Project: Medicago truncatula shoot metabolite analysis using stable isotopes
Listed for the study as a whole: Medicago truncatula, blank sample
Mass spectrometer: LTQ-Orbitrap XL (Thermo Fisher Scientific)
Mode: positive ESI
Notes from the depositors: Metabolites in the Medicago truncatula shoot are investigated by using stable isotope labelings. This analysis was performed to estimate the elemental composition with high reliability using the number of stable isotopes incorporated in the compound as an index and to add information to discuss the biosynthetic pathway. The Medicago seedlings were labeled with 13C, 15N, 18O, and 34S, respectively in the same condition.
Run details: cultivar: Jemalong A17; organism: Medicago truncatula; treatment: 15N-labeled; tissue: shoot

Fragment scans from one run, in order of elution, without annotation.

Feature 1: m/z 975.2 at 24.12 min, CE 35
[271.1 92]; [272.3 33]; [300.0 28]; [353.2 185]; [354.1 105]; [447.2 72]; [448.1 91]; [529.2 141]; [530.2 35]; [543.3 28]; [795.5 41]; [799.1 999]; [800.1 721]; [813.2 40]; [835.2 67]; [843.1 33]; [845.2 29]; [911.3 418]; [912.1 53]; [926.6 46]; [931.3 37]; [932.4 47]; [935.8 31]; [943.2 131]; [944.5 37]; [947.3 34]; [957.2 106]; [958.1 48]

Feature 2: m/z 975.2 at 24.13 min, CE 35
[271.2 61]; [353.1 145]; [447.3 107]; [529.2 127]; [685.5 22]; [799.0 999]; [812.3 54]; [813.4 23]; [834.3 21]; [910.2 191]; [911.3 74]; [942.1 67]; [943.4 54]; [956.1 45]; [957.2 30]

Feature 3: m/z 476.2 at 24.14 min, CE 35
[175.1 755]; [193.3 250]; [249.0 77]; [251.4 64]; [318.2 72]; [319.2 210]; [335.2 101]; [339.0 52]; [357.0 48]; [358.1 105]; [385.1 61]; [401.8 46]; [404.9 45]; [411.3 115]; [412.1 112]; [413.4 139]; [422.6 58]; [431.1 126]; [432.3 281]; [438.2 54]; [439.5 51]; [440.3 57]; [454.3 60]; [457.4 125]; [458.1 999]; [459.2 153]; [460.3 59]; [466.8 147]

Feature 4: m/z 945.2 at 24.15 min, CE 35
[271.1 122]; [323.2 128]; [447.2 119]; [499.2 97]; [623.2 23]; [769.1 999]; [912.4 46]; [913.5 24]; [926.6 28]; [927.3 25]

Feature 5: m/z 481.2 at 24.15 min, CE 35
[289.1 348]; [463.2 999]

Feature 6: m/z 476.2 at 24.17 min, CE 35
[175.2 999]; [193.2 253]; [209.2 38]; [227.1 87]; [249.1 32]; [313.0 30]; [319.1 356]; [357.2 145]; [358.2 27]; [377.0 26]; [395.2 28]; [411.4 95]; [412.4 50]; [413.1 104]; [429.3 31]; [430.4 42]; [431.3 71]; [433.3 34]; [437.6 42]; [438.4 30]; [439.2 76]; [440.4 54]; [441.2 56]; [456.4 113]; [457.4 462]; [458.1 526]; [459.3 70]; [466.3 38]

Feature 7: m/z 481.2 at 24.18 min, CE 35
[289.2 426]; [463.2 999]

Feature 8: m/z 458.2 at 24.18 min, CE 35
[133.1 62]; [147.2 21]; [175.2 999]; [193.2 24]; [231.0 32]; [249.0 78]; [300.9 23]; [318.5 41]; [319.2 125]; [369.2 22]; [405.1 38]; [412.3 34]; [413.4 32]; [414.3 32]; [423.3 64]; [426.2 22]; [439.2 33]; [440.3 83]; [441.2 43]; [449.1 25]

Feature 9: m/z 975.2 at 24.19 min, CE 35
[271.2 37]; [334.9 25]; [353.1 137]; [447.1 78]; [529.2 47]; [623.1 25]; [799.0 999]; [812.9 26]; [910.3 101]; [911.3 95]; [925.6 34]; [930.5 44]; [942.3 81]; [956.7 101]; [957.4 35]

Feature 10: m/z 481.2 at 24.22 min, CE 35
[245.2 37]; [287.2 72]; [289.1 999]; [437.4 38]; [463.3 498]

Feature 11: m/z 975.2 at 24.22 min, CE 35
[271.3 31]; [335.0 27]; [353.2 113]; [447.1 121]; [529.1 119]; [529.7 23]; [542.3 27]; [623.1 58]; [668.3 24]; [686.3 41]; [798.9 999]; [812.2 28]; [813.0 22]; [818.4 33]; [850.4 20]; [897.0 29]; [910.1 53]; [930.3 22]; [931.3 43]; [936.8 27]; [942.1 51]; [943.2 23]; [956.3 67]; [957.5 39]

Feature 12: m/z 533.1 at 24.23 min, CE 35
[285.2 999]

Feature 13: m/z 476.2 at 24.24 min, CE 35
[147.1 25]; [175.2 999]; [193.1 596]

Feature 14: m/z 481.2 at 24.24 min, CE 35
[245.1 43]; [287.2 74]; [289.2 999]; [437.4 47]; [463.2 86]

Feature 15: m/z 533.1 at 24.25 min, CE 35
[285.2 999]

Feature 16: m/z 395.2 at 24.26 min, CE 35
[145.1 31]; [205.2 23]; [231.1 39]; [233.1 28]; [249.0 28]; [308.3 24]; [331.2 26]; [332.3 24]; [335.1 21]; [341.1 31]; [349.2 130]; [350.2 650]; [351.2 231]; [358.4 41]; [359.2 449]; [376.5 196]; [377.1 999]; [378.5 42]; [379.3 36]; [386.0 36]

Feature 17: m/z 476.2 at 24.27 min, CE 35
[147.1 24]; [175.2 999]; [193.1 688]

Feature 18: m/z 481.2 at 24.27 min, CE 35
[245.2 41]; [287.2 73]; [289.1 999]; [437.4 36]; [463.2 27]

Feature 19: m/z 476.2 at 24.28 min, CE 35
[175.2 999]; [176.3 368]; [193.2 547]; [194.2 253]; [389.2 22]; [393.4 32]; [403.4 21]; [411.6 134]; [412.3 81]; [414.3 41]; [415.4 27]; [416.6 93]; [417.4 32]; [419.5 20]; [431.2 79]; [432.3 89]; [433.3 84]; [444.5 32]; [445.4 24]; [446.2 23]; [454.8 22]; [458.5 116]; [459.3 132]; [461.2 86]; [467.5 40]; [468.5 25]

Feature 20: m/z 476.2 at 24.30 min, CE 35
[147.1 23]; [175.2 999]; [193.1 648]

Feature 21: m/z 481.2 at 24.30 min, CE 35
[245.0 41]; [287.3 76]; [289.1 999]; [437.3 46]; [463.3 23]

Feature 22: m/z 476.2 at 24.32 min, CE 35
[148.3 30]; [175.2 908]; [176.2 999]; [193.2 697]; [194.2 600]; [287.3 31]; [301.2 32]; [315.2 39]; [323.2 23]; [325.3 22]; [336.0 20]; [380.5 20]; [389.4 22]; [395.4 25]; [410.1 25]; [412.0 23]; [416.9 48]; [431.1 123]; [433.3 72]; [439.2 22]; [441.3 30]; [445.2 86]; [452.9 38]; [459.2 300]; [460.4 46]; [461.4 54]; [462.2 23]; [467.8 34]

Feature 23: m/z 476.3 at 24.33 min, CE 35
[175.2 999]; [193.1 632]

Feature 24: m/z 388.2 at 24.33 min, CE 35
[127.1 127]; [145.1 29]; [189.1 67]; [201.1 29]; [213.3 273]; [231.0 601]; [248.2 95]; [249.0 237]; [266.1 49]; [317.2 111]; [335.1 999]; [352.2 35]; [352.9 163]; [370.3 20]

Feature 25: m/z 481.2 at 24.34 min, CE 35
[245.2 46]; [287.1 81]; [289.1 999]; [437.3 48]; [463.1 51]

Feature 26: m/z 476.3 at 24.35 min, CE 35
[147.1 35]; [175.2 999]; [176.1 964]; [193.1 675]; [194.1 671]; [301.2 222]; [314.9 35]; [371.5 56]; [375.3 37]; [395.1 38]; [401.2 66]; [409.1 52]; [411.6 40]; [412.5 33]; [416.7 82]; [420.7 37]; [431.1 205]; [433.4 213]; [434.2 37]; [441.4 55]; [442.5 42]; [445.2 92]; [459.3 315]; [460.6 73]; [461.6 92]; [462.4 32]; [467.6 88]; [470.4 32]

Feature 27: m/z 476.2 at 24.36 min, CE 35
[147.2 24]; [175.2 999]; [193.1 632]; [457.1 31]; [458.1 27]

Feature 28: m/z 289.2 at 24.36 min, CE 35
[235.1 77]; [253.1 999]; [271.0 456]

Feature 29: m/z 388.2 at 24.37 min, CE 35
[127.1 128]; [145.0 30]; [189.2 72]; [213.1 289]; [231.0 646]; [248.3 110]; [249.1 229]; [266.2 45]; [317.1 128]; [335.0 999]; [352.8 183]; [370.2 24]

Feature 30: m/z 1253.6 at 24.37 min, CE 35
[389.6 147]; [464.4 297]; [523.5 352]; [543.8 99]; [594.3 646]; [604.3 291]; [635.1 536]; [662.2 116]; [782.2 176]; [843.4 137]; [880.4 496]; [881.5 536]; [882.2 999]; [883.6 104]; [901.4 377]; [1077.9 151]; [1091.2 189]; [1096.3 588]; [1168.4 98]; [1205.4 248]; [1209.9 876]; [1221.3 500]; [1235.5 159]
